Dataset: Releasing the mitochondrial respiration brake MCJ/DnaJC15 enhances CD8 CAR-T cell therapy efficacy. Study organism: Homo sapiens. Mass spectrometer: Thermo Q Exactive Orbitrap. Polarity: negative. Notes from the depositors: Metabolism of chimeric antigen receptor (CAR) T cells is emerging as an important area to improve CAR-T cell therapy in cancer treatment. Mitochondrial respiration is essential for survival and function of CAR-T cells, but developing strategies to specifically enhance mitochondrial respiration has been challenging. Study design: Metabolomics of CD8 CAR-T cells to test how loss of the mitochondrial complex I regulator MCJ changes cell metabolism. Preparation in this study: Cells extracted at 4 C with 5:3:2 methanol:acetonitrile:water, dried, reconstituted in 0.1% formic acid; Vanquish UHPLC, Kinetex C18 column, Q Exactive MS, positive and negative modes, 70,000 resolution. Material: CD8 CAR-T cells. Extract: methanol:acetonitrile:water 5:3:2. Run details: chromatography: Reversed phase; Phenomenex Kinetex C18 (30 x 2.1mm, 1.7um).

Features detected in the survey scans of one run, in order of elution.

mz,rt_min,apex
177.888,0.16,1.3e3
162.954,0.16,1.2e3
127.033,0.16,1.2e3
237.974,0.17,2.7e3
99.027,0.17,1.5e3
143.898,0.17,1.4e3
177.949,0.17,1.4e3
160.976,0.17,1.3e3
101.932,0.17,2.3e3
191.883,0.17,1.9e3
272.861,0.17,1.7e3
80.013,0.17,1.2e3
223.019,0.17,1.1e3
147.044,0.18,2.0e3
192.928,0.30,2.9e3
180.946,0.30,2.8e3
626.263,0.31,2.4e3
106.979,0.31,2.7e3
104.927,0.31,2.7e3
175.961,0.31,2.3e3
101.932,0.33,2.4e3
127.075,0.34,2.3e3
135.049,0.34,9.9e2
119.024,0.35,1.5e3
685.200,0.36,2.7e3
102.063,0.36,1.0e3
65.013,0.36,1.9e3
153.091,0.36,1.5e3
208.983,0.36,1.3e3
181.013,0.37,2.6e3
85.064,0.37,2.4e3
152.885,0.37,2.2e3
230.869,0.37,1.8e3
152.001,0.37,1.4e3
233.086,0.38,2.1e3
166.013,0.39,3.0e3
214.859,0.39,2.4e3
318.876,0.39,2.2e3
260.892,0.39,2.1e3
358.869,0.39,1.8e3
178.883,0.39,1.5e3
274.887,0.39,1.3e3
250.145,0.39,9.0e2
336.887,0.40,3.0e3
282.958,0.40,2.1e3
263.035,0.40,1.4e3
89.012,0.40,8.7e2
93.033,0.41,2.3e3
196.902,0.41,2.0e3
192.911,0.42,2.7e3
234.819,0.42,2.2e3
180.855,0.42,1.6e3
156.924,0.42,1.5e3
178.977,0.42,1.3e3
162.055,0.42,1.1e3
203.022,0.43,1.5e3
69.033,0.43,1.3e3
182.861,0.44,2.8e3
138.895,0.44,2.4e3
194.988,0.44,1.9e3
200.954,0.44,1.8e3
65.997,0.44,9.9e2
156.067,0.45,2.7e3
210.848,0.45,2.6e3
204.903,0.45,2.6e3
190.888,0.45,2.3e3
198.905,0.45,1.9e3
202.903,0.45,1.7e3
161.885,0.45,1.5e3
156.990,0.46,3.0e3
182.856,0.46,1.9e3
137.898,0.46,1.5e3
201.904,0.46,1.4e3
115.002,0.46,1.2e3
176.858,0.48,2.9e3
161.912,0.48,2.3e3
214.846,0.48,1.3e3
171.946,0.48,2.8e3
214.945,0.48,2.7e3
168.102,0.48,2.1e3
115.050,0.48,1.5e3
230.942,0.48,1.5e3
159.014,0.49,1.5e3
162.959,0.49,1.1e3
118.917,0.50,1.9e3
215.128,0.50,1.7e3
201.112,0.51,2.6e3
153.055,0.51,2.1e3
125.096,0.51,1.9e3
177.055,0.51,1.8e3
118.028,0.52,3.0e3
158.060,0.52,2.5e3
119.024,0.52,2.3e3
163.075,0.52,1.8e3
88.999,0.52,1.4e3
162.930,0.53,2.1e3
213.185,0.53,1.5e3
97.064,0.53,1.4e3
155.107,0.53,2.6e3
115.020,0.53,2.5e3
199.097,0.53,2.4e3
167.931,0.53,1.5e3
87.019,0.54,2.7e3
701.153,0.54,2.4e3
167.070,0.54,2.1e3
153.091,0.54,2.0e3
201.037,0.54,1.7e3
238.094,0.54,1.5e3
169.122,0.55,3.0e3
299.026,0.55,2.5e3
162.055,0.55,1.7e3
181.086,0.55,1.7e3
196.868,0.55,1.5e3
172.039,0.55,1.4e3
221.121,0.56,2.1e3
158.089,0.56,1.6e3
197.118,0.57,2.1e3
268.902,0.57,1.8e3
88.999,0.57,1.6e3
104.952,0.57,1.6e3
270.862,0.57,1.3e3
187.041,0.58,2.9e3
313.239,0.58,2.8e3
115.907,0.58,2.1e3
146.921,0.58,2.1e3
144.959,0.58,1.7e3
91.029,0.58,1.4e3
89.032,0.58,1.3e3
89.046,0.59,1.6e3
115.911,0.59,3.0e3
141.054,0.59,2.5e3
573.129,0.59,2.2e3
317.212,0.59,2.1e3
115.883,0.59,2.0e3
120.895,0.59,1.5e3
318.876,0.59,1.5e3
139.039,0.60,2.8e3
115.014,0.60,1.8e3
133.922,0.61,3.0e3
187.884,0.61,3.0e3
170.938,0.61,2.6e3
147.019,0.61,2.5e3
226.801,0.61,1.4e3
228.874,0.61,1.4e3
134.023,0.62,2.3e3
223.840,0.62,2.3e3
186.886,0.62,2.3e3
102.936,0.62,1.8e3
83.929,0.62,1.7e3
468.288,0.63,2.2e3
270.862,0.63,2.1e3
148.905,0.63,1.7e3
307.194,0.64,3.0e3
143.943,0.64,2.6e3
366.220,0.64,2.5e3
387.026,0.64,2.3e3
185.081,0.64,2.2e3
408.268,0.64,2.1e3
151.050,0.64,2.0e3
156.943,0.64,2.0e3
153.029,0.65,2.5e3
126.018,0.65,2.4e3
160.060,0.65,2.0e3
510.364,0.66,2.2e3
453.271,0.67,2.8e3
319.094,0.67,1.9e3
139.014,0.67,1.9e3
102.055,0.67,1.7e3
101.923,0.68,2.3e3
141.029,0.68,2.2e3
104.952,0.68,2.0e3
425.185,0.69,2.4e3
533.352,0.69,1.9e3
199.097,0.69,1.6e3
234.820,0.70,2.4e3
211.127,0.70,2.2e3
481.302,0.70,2.2e3
156.911,0.70,2.2e3
177.844,0.70,2.1e3
702.597,0.70,1.8e3
212.978,0.70,1.8e3
748.482,0.70,2.5e3
143.867,0.70,2.2e3
138.066,0.70,2.0e3
511.358,0.71,3.0e3
208.845,0.72,2.2e3
100.990,0.72,1.7e3
250.835,0.72,1.6e3
179.841,0.72,1.4e3
221.852,0.72,1.1e3
173.828,0.73,2.7e3
210.931,0.73,2.7e3
124.904,0.73,2.1e3
408.268,0.73,1.9e3
188.883,0.73,1.9e3
191.857,0.75,2.2e3
265.148,0.75,2.2e3
139.050,0.75,2.2e3
154.050,0.75,1.8e3
832.677,0.76,2.9e3
570.104,0.76,2.7e3
115.885,0.76,2.4e3
788.672,0.76,2.4e3
172.097,0.76,1.4e3
520.393,0.76,2.9e3
211.929,0.76,2.2e3
259.999,0.76,2.1e3
687.578,0.76,2.1e3
468.288,0.76,2.1e3
180.066,0.76,1.7e3
618.484,0.76,1.7e3
494.123,0.77,2.2e3
445.239,0.77,2.0e3
214.874,0.77,1.1e3
210.842,0.78,2.9e3
533.352,0.78,2.8e3
155.864,0.78,2.8e3
724.481,0.78,2.5e3
616.234,0.78,1.7e3
196.811,0.79,3.0e3
104.952,0.79,1.9e3
218.103,0.80,2.1e3
259.936,0.80,1.7e3
823.645,0.80,1.6e3
457.258,0.80,1.2e3
198.088,0.81,2.8e3
130.938,0.81,2.1e3
83.929,0.81,1.8e3
212.839,0.81,1.6e3
330.291,0.82,2.1e3
263.994,0.82,1.9e3
132.037,0.82,1.2e3
144.065,0.82,2.5e3
316.878,0.82,1.8e3
126.066,0.82,1.7e3
179.070,0.82,1.2e3
144.865,0.83,1.8e3
191.859,0.83,1.5e3
159.941,0.84,1.7e3
138.895,0.84,1.6e3
189.881,0.84,1.5e3
138.055,0.84,1.5e3
429.213,0.85,2.9e3
157.011,0.85,1.8e3
373.010,0.86,2.2e3
245.093,0.86,2.2e3
148.905,0.86,1.9e3
212.979,0.86,1.7e3
159.946,0.86,1.7e3
193.086,0.86,1.6e3
265.769,0.87,2.3e3
154.880,0.87,2.0e3
94.979,0.87,1.9e3
295.780,0.87,1.8e3
291.989,0.87,1.4e3
179.840,0.87,2.0e3
494.123,0.87,2.0e3
140.911,0.87,1.7e3
93.044,0.87,1.7e3
201.037,0.87,1.3e3
318.876,0.87,1.3e3
167.931,0.88,1.9e3
250.835,0.88,1.7e3
108.900,0.88,1.5e3
139.014,0.88,1.1e3
142.974,0.89,2.3e3
193.857,0.89,2.2e3
115.956,0.89,1.6e3
282.252,0.89,1.3e3
182.878,0.90,2.4e3
297.153,0.90,1.7e3
192.066,0.90,1.1e3
239.128,0.91,1.6e3
142.928,0.92,2.7e3
120.037,0.92,2.0e3
221.154,0.92,1.9e3
226.911,0.92,1.8e3
212.979,0.93,2.2e3
173.828,0.93,2.0e3
87.026,0.93,1.5e3
178.814,0.93,1.6e3
236.105,0.93,1.5e3
511.359,0.94,2.7e3
823.646,0.94,2.1e3
102.936,0.94,1.8e3
637.142,0.94,1.4e3
135.970,0.94,1.3e3
168.029,0.94,1.3e3
687.578,0.95,3.0e3
845.692,0.95,2.6e3
593.373,0.95,2.3e3
677.550,0.95,1.7e3
510.364,0.95,1.7e3
365.164,0.95,1.4e3
641.573,0.96,1.8e3
141.927,0.96,1.4e3
87.298,0.96,1.3e3
403.000,0.97,2.5e3
822.649,0.98,2.5e3
